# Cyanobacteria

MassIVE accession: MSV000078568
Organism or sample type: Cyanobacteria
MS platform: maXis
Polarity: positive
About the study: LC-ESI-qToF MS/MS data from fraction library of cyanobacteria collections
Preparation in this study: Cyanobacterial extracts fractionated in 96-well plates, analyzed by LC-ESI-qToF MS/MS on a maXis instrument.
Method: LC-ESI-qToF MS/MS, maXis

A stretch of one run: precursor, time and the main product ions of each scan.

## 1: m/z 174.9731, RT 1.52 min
over 70%:
116.005
30 to 70%:
97.995, 107.000, 137.000, 146.007
10 to 30%:
116.978, 125.008, 137.996, 156.959, 174.973
up to 10%:
132.011, 147.007, 154.957, 158.959

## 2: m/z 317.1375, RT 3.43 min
over 70%:
317.135
30 to 70%:
162.971
10 to 30%:
175.003, 180.981, 185.064, 185.095, 190.057, 232.101, 235.024, 240.989, 253.089, 299.118, 315.156, 315.220

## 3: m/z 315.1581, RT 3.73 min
over 70%:
315.156
up to 10%:
145.016, 151.113, 197.121, 206.122, 208.130, 213.127, 214.116, 237.165, 243.157, 277.175, 296.925, 313.145, 313.178

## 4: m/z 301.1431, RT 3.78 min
over 70%:
301.141
10 to 30%:
299.124
up to 10%:
99.083, 142.171, 161.132, 204.112, 211.063, 215.902, 221.077, 221.111, 223.118, 251.120, 271.127, 299.195

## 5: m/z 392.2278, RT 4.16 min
over 70%:
392.225
30 to 70%:
315.156
10 to 30%:
161.095, 316.156, 342.186, 374.216
up to 10%:
113.021, 129.074, 159.079, 166.067, 180.083, 181.096, 313.149, 390.259

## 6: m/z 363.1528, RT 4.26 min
over 70%:
363.154
10 to 30%:
199.107, 245.118
up to 10%:
156.101, 159.077, 198.998, 219.099, 227.106, 238.119, 255.126, 310.044, 319.138, 347.173, 354.686

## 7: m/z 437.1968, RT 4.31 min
over 70%:
437.193
10 to 30%:
176.081, 363.150
up to 10%:
159.039, 166.995, 197.096, 214.057, 275.807, 281.148, 356.186, 386.181, 393.032, 418.312, 434.254

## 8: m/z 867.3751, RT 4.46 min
over 70%:
453.166
30 to 70%:
454.168
10 to 30%:
437.191, 438.198, 455.164
up to 10%:
125.065, 386.189, 397.126, 439.225, 452.306, 453.251, 456.172, 729.801, 797.787

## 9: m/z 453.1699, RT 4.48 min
over 70%:
453.167
up to 10%:
149.099, 189.131, 194.090, 196.170, 305.137, 334.821, 357.171, 358.116, 375.185, 393.207, 400.849, 417.304, 450.272

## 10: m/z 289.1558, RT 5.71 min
over 70%:
289.154
10 to 30%:
155.106
up to 10%:
45.043, 107.094, 115.040, 156.105, 173.114, 215.139, 233.089, 244.055, 251.100, 251.199, 257.944, 287.319

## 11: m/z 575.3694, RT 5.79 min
over 70%:
289.153
30 to 70%:
309.204
10 to 30%:
207.100, 290.158
up to 10%:
144.092, 177.025, 226.948, 289.258, 291.192, 307.160, 310.203, 311.212, 397.952, 478.852

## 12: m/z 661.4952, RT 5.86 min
over 70%:
342.241
10 to 30%:
342.204, 343.245, 344.243, 661.492
up to 10%:
208.242, 296.325, 342.298, 343.153, 343.181, 349.263, 383.280, 412.063, 525.300
